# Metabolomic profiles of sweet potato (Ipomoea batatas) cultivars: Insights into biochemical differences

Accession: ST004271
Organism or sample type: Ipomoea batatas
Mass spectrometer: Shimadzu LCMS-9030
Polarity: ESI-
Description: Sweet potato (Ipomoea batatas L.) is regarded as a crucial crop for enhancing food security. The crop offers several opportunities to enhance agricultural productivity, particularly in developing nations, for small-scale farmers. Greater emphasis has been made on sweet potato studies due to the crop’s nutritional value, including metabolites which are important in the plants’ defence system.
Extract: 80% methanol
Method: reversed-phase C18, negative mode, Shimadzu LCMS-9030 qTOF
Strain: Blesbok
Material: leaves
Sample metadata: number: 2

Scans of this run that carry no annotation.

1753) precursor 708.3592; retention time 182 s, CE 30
<pre>
191.0559,999
192.0594,290
353.0877,273
354.0912,260
173.0453,196
179.0351,118
174.0483,52
180.0391,31
191.1352,30
191.1496,24
</pre>

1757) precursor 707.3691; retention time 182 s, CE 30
<pre>
191.0558,999
353.0882,415
173.0451,169
179.0345,127
191.1393,27
353.2005,25
135.0445,21
191.1485,21
</pre>

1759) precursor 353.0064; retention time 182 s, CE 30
<pre>
191.0559,999
135.0449,121
173.0451,80
179.0347,42
127.0394,38
111.0444,23
161.0242,20
</pre>

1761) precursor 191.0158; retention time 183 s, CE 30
<pre>
191.0558,999
</pre>

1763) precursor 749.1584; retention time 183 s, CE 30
<pre>
375.0698,999
434.5692,39
</pre>

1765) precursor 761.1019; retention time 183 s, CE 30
<pre>
407.0058,999
599.0688,194
761.1058,188
130.4801,56
137.7668,43
</pre>

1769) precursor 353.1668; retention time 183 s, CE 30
<pre>
191.0560,999
135.0448,129
173.0453,83
179.0349,44
127.0395,41
</pre>

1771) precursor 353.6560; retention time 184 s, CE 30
<pre>
191.0558,999
192.0592,768
135.0446,111
173.0455,82
136.0485,76
174.0475,71
180.0371,41
127.0400,33
179.0341,33
191.1402,25
134.0333,24
162.0289,22
</pre>

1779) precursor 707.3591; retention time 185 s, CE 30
<pre>
191.0560,999
353.0883,377
173.0453,180
179.0345,114
191.1488,27
191.1399,22
135.0441,20
</pre>

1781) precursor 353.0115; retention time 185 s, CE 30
<pre>
191.0559,999
135.0447,119
173.0452,80
127.0396,40
179.0349,40
161.0242,21
111.0445,20
</pre>

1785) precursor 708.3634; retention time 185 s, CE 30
<pre>
191.0560,999
192.0594,281
353.0881,262
354.0919,262
173.0456,161
179.0353,94
174.0482,60
180.0372,50
191.1391,39
</pre>

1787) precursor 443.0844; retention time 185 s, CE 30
<pre>
191.0572,999
179.0361,400
</pre>

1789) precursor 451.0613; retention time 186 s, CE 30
<pre>
191.0562,999
173.0456,69
179.0356,62
</pre>

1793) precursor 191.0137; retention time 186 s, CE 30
<pre>
109.0290,999
127.0385,604
111.0447,601
108.0225,423
</pre>

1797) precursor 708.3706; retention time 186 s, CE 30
<pre>
191.0559,999
192.0594,285
353.0884,249
354.0916,233
173.0451,157
179.0353,110
180.0381,49
174.0486,40
191.1338,29
191.1523,26
</pre>

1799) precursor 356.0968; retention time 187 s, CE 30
<pre>
191.0556,999
194.0633,755
193.0607,603
192.0608,466
</pre>

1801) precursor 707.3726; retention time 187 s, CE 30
<pre>
191.0560,999
353.0881,398
173.0454,159
179.0348,110
191.1530,21
135.0453,21
</pre>

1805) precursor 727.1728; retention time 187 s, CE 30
<pre>
191.0557,999
353.0886,303
173.0447,36
375.0673,30
179.0361,30
</pre>

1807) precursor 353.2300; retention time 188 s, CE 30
<pre>
191.0560,999
135.0448,129
173.0453,76
179.0349,37
127.0397,37
</pre>

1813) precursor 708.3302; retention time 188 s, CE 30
<pre>
191.0561,999
192.0592,297
353.0884,285
354.0923,261
173.0450,162
179.0347,108
174.0485,46
180.0380,42
191.1359,28
</pre>

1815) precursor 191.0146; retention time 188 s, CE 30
<pre>
109.0294,999
127.0403,830
108.0203,412
</pre>

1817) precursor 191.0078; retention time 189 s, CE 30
<pre>
109.0296,999
108.0211,592
127.0408,480
</pre>

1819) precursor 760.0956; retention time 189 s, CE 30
<pre>
407.0067,999
598.0645,879
760.0944,744
408.0178,551
553.0635,427
275.9740,186
391.0314,158
425.0172,117
552.0573,108
</pre>

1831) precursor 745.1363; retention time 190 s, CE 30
<pre>
391.0447,999
407.0073,55
375.0735,51
</pre>

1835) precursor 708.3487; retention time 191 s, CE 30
<pre>
191.0561,999
353.0877,304
192.0595,297
354.0912,287
173.0453,215
179.0350,127
180.0383,47
174.0483,46
191.1368,34
191.1494,26
135.0444,24
</pre>

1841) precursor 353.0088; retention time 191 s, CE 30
<pre>
191.0560,999
135.0448,165
173.0452,97
179.0347,49
127.0397,40
161.0241,22
</pre>

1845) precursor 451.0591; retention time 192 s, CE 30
<pre>
191.0560,999
173.0444,82
179.0376,42
</pre>

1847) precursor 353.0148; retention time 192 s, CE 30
<pre>
191.0559,999
135.0448,161
173.0454,97
179.0345,55
127.0394,35
161.0243,22
111.0445,21
</pre>

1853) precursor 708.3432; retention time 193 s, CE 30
<pre>
191.0560,999
354.0914,332
353.0883,317
192.0593,256
173.0453,226
179.0347,150
174.0487,60
180.0385,59
191.1497,24
191.1298,22
</pre>

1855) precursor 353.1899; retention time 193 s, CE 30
<pre>
191.0560,999
135.0449,169
173.0453,84
179.0349,55
127.0396,40
161.0242,22
111.0447,22
</pre>

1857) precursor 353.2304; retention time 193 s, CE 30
<pre>
191.0559,999
135.0446,158
173.0454,95
179.0350,48
127.0395,38
161.0243,22
</pre>

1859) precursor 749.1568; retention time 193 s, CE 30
<pre>
375.0702,999
191.0582,31
149.5504,22
</pre>

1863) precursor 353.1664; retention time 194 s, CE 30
<pre>
191.0559,999
135.0448,178
173.0452,91
179.0348,53
127.0397,38
111.0447,21
161.0240,20
</pre>

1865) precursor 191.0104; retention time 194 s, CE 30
<pre>
109.0287,999
108.0209,539
161.0373,366
127.0370,259
</pre>

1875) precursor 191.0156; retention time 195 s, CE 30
<pre>
109.0301,999
108.0212,772
111.0425,714
</pre>

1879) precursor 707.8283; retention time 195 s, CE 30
<pre>
191.0559,999
353.0883,396
354.0914,390
192.0593,288
173.0453,234
179.0351,140
174.0483,76
180.0382,59
191.1366,25
</pre>

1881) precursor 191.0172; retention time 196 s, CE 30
<pre>
127.0396,999
108.0226,833
106.5178,322
</pre>

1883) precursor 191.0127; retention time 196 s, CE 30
<pre>
109.0284,999
127.0387,931
</pre>

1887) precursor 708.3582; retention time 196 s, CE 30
<pre>
191.0560,999
192.0593,318
354.0920,306
353.0880,293
173.0454,237
179.0347,159
174.0485,61
180.0368,45
135.0444,26
191.1361,25
</pre>

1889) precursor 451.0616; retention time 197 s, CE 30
<pre>
191.0559,999
173.0455,92
179.0341,54
</pre>

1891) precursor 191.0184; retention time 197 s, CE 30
<pre>
109.0294,999
108.0222,716
</pre>

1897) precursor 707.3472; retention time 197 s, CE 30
<pre>
191.0560,999
353.0881,522
173.0451,248
179.0347,160
191.1430,49
135.0453,26
</pre>

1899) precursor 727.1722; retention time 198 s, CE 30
<pre>
191.0561,999
353.0881,488
375.0709,81
191.1400,47
</pre>

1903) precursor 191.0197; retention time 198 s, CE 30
<pre>
112.3542,999
</pre>

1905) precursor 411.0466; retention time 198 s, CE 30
<pre>
375.0702,999
191.0566,667
179.0345,567
201.0152,236
</pre>

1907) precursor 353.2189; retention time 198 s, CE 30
<pre>
191.0559,999
135.0448,150
173.0455,82
179.0348,48
127.0399,35
161.0243,28
111.0445,22
191.1519,20
</pre>

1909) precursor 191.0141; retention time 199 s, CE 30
<pre>
109.0292,999
108.0210,756
</pre>

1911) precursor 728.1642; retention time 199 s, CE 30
<pre>
191.0571,999
374.0596,255
200.3615,135
</pre>

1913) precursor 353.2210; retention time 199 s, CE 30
<pre>
191.0559,999
135.0447,144
173.0452,84
179.0347,43
127.0398,35
191.1398,21
</pre>

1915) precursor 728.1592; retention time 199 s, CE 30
<pre>
728.1565,999
191.0557,598
461.0564,417
381.0853,329
192.0603,253
</pre>

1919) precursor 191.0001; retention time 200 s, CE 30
<pre>
108.0206,999
</pre>

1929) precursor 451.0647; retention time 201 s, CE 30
<pre>
191.0560,999
</pre>

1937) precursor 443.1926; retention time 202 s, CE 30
<pre>
375.0725,999
443.1889,753
201.0177,528
179.0348,430
191.0540,430
</pre>

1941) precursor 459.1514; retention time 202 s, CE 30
<pre>
161.0233,999
179.0350,227
135.0444,190
133.0303,132
</pre>

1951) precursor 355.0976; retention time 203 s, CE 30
<pre>
193.0609,999
192.0590,948
191.0563,775
136.0480,194
295.0299,179
</pre>

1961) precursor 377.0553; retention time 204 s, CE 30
<pre>
135.0439,999
179.0350,957
241.0006,655
163.0624,195
</pre>

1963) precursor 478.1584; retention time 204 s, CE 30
<pre>
138.0551,999
</pre>

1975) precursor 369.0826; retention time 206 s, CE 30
<pre>
207.0511,999
</pre>

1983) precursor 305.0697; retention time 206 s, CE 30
<pre>
132.6540,999
</pre>

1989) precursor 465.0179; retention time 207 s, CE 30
<pre>
191.0559,999
192.9969,395
173.0469,103
</pre>

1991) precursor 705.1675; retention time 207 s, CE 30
<pre>
513.1018,999
339.0530,605
380.9934,283
191.0561,202
463.1065,168
400.9597,66
</pre>

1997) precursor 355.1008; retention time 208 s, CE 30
<pre>
193.0607,999
160.0161,828
191.0566,628
175.0414,621
192.0597,383
136.0478,243
</pre>

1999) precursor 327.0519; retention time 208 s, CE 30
<pre>
118.9412,999
267.0317,652
</pre>

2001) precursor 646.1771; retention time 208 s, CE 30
<pre>
246.0756,999
274.0739,946
292.0829,458
</pre>

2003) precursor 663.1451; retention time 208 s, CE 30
<pre>
305.0703,999
595.1680,698
385.0901,315
355.0826,219
</pre>

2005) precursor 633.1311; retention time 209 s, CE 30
<pre>
305.0706,999
327.0528,132
225.1140,82
</pre>

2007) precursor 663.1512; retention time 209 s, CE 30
<pre>
305.0707,999
595.1697,921
355.0821,509
475.1243,365
385.0919,348
415.1018,191
457.1105,101
306.3004,86
</pre>

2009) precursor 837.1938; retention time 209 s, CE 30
<pre>
305.0699,999
377.0487,25
</pre>

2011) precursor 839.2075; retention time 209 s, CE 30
<pre>
305.0701,999
307.0714,34
307.0630,25
306.0732,20
</pre>

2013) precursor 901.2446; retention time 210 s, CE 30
<pre>
305.0698,999
305.8123,23
</pre>

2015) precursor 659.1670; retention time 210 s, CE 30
<pre>
305.0697,999
225.1147,41
305.1562,27
</pre>

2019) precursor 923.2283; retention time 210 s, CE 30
<pre>
327.0518,999
</pre>

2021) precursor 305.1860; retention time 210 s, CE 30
<pre>
225.1133,999
147.0815,314
135.0811,159
165.0920,68
181.1234,45
207.1020,45
109.0660,41
163.1131,36
225.2023,28
151.1127,24
119.0493,23
</pre>

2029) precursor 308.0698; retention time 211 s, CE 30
<pre>
226.1147,999
</pre>

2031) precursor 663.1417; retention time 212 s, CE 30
<pre>
305.0700,999
595.1667,107
225.1138,75
475.1254,41
355.0803,29
305.1677,21
385.0915,20
</pre>

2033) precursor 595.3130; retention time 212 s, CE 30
<pre>
355.0829,999
385.0936,994
415.1038,333
475.1258,157
313.0719,96
457.1149,95
487.1257,73
397.0942,70
343.0827,68
505.1360,54
367.0825,39
385.2072,36
427.1044,36
325.0710,29
</pre>

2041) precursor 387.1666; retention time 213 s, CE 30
<pre>
163.1121,999
</pre>

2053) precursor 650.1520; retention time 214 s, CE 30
<pre>
246.0780,999
292.0834,854
274.0717,765
147.0456,109
230.0773,91
</pre>

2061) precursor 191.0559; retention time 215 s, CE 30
<pre>
153.2416,999
</pre>

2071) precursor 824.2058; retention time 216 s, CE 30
<pre>
531.1171,999
292.0837,688
339.0503,463
274.0717,453
369.0821,310
246.0783,177
191.0556,95
</pre>

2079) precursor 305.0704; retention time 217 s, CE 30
<pre>
225.1137,999
147.0816,184
135.0817,176
305.0695,89
</pre>

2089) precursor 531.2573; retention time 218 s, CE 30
<pre>
339.0514,999
229.0142,449
295.0616,449
191.0562,415
207.0508,294
277.0511,143
267.0665,126
269.0813,114
189.0399,99
179.0346,81
369.0836,67
159.0453,66
147.0442,61
293.0449,55
</pre>

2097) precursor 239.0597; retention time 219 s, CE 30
<pre>
113.0971,999
159.1009,477
</pre>

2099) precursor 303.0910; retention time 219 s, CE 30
<pre>
303.0908,999
</pre>

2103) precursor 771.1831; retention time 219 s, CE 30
<pre>
239.0597,999
339.0513,128
531.1137,82
</pre>

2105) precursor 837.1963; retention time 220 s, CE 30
<pre>
305.0705,999
303.0914,196
531.1189,53
304.0899,34
</pre>

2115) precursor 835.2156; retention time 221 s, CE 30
<pre>
303.0908,999
531.1134,57
303.1879,40
339.0521,39
</pre>

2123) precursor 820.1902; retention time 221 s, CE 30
<pre>
547.0930,999
353.0879,378
385.0596,246
191.0564,177
192.9966,158
303.0905,147
820.1901,141
658.1605,118
466.0947,105
272.0901,75
211.0064,65
143.0449,56
513.1052,55
304.0970,50
</pre>

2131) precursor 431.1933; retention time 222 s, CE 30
<pre>
153.0927,999
</pre>

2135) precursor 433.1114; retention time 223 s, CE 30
<pre>
313.0719,999
193.0145,465
343.0828,407
191.0567,375
161.0246,252
339.0541,233
151.0034,166
207.0298,143
325.0702,99
271.0622,91
</pre>

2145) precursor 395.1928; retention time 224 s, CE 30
<pre>
343.5077,999
</pre>
